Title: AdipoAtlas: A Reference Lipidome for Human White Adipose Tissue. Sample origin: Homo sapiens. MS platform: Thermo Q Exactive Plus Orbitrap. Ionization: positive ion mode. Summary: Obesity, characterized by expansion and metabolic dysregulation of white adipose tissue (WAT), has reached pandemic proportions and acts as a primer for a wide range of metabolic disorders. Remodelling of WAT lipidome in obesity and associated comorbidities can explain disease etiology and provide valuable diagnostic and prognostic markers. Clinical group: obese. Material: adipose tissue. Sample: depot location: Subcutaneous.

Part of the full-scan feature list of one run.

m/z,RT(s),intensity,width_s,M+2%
164.921,162,6.3e5,3,-
252.678,162,5.4e5,5,-
180.895,162,4.7e5,3,-
399.246,162,4.6e5,4,-
203.139,162,4.5e5,5,-
394.267,162,4.4e5,4,-
406.203,162,1.7e6,4,-
430.961,162,5.4e5,3,-
270.204,163,4.9e5,3,-
165.114,163,3.5e6,4,-
161.082,163,3.4e6,4,-
179.093,163,2.2e6,5,-
190.109,163,2.1e6,7,-
192.125,163,2.1e6,18,-
175.098,163,2.0e6,5,-
177.114,163,2.0e6,7,-
202.109,163,1.7e6,5,-
204.125,163,1.4e6,7,-
176.093,163,1.4e6,34,-
167.093,163,1.4e6,19,-
152.082,163,1.4e6,7,-
188.093,163,1.3e6,4,-
179.129,163,1.2e6,7,-
181.109,163,1.1e6,10,-
189.114,163,1.1e6,4,-
152.118,163,1.0e6,7,-
200.093,163,9.7e5,4,-
217.120,163,9.3e5,29,-
164.093,163,7.8e5,7,-
150.103,163,7.5e5,7,-
162.103,163,7.4e5,5,-
191.129,163,7.2e5,7,-
229.120,163,6.8e5,7,-
187.098,163,6.7e5,3,-
181.145,163,6.0e5,7,-
164.118,163,6.0e5,7,-
191.093,163,5.7e5,5,-
243.135,163,5.7e5,4,-
220.119,163,5.2e5,11,-
160.087,163,5.1e5,6,-
204.088,163,4.8e5,3,-
214.109,163,4.8e5,5,-
245.151,163,4.6e5,7,-
164.082,163,4.4e5,11,-
278.212,164,2.4e6,4,-
414.337,164,8.0e5,5,-
208.005,165,5.4e5,7,-
362.759,165,1.0e6,4,-
242.175,165,8.6e5,5,-
244.227,165,4.6e5,7,-
384.363,167,2.6e6,5,-
224.114,167,2.0e6,5,-
199.039,167,1.6e6,6,-
167.129,167,1.8e6,4,-
206.140,167,1.1e6,34,-
194.140,167,9.6e5,4,-
233.151,167,6.7e5,4,-
155.093,167,5.5e5,11,-
205.120,167,4.4e5,4,-
175.985,168,2.0e6,8,-
292.248,168,6.0e5,3,-
217.050,168,4.5e5,14,-
212.074,169,2.2e6,10,-
160.074,169,4.4e5,7,-
334.238,171,6.3e5,5,-
361.169,173,9.7e5,5,-
158.093,173,8.5e5,13,-
192.113,173,5.0e5,5,-
290.269,174,5.3e5,6,52
221.170,174,4.8e5,7,-
233.915,176,4.9e5,11,-
164.921,176,4.6e5,4,-
221.151,176,4.6e5,13,-
178.109,177,2.4e6,13,-
158.973,177,1.7e6,5,-
180.125,177,1.2e6,13,-
169.109,177,1.1e6,13,-
219.135,177,9.9e5,8,-
161.968,177,6.4e5,10,-
201.072,177,5.9e5,7,-
194.104,177,5.6e5,13,-
195.124,177,4.9e5,5,-
186.996,178,7.1e5,11,-
199.999,179,3.2e6,5,22
199.039,179,2.5e6,4,-
200.005,179,1.8e6,11,38
165.051,179,1.7e6,4,-
183.062,179,1.5e6,11,-
203.996,179,6.9e5,3,-
631.414,179,5.6e5,6,-
284.222,179,5.4e5,6,-
235.013,179,5.2e5,5,-
175.985,180,2.4e6,9,-
177.981,180,9.1e5,12,-
162.969,180,5.6e5,10,-
176.023,180,5.9e5,11,-
377.233,181,3.5e6,6,-
368.720,181,7.5e5,6,-
208.119,181,7.3e5,5,-
245.151,181,5.8e5,5,-
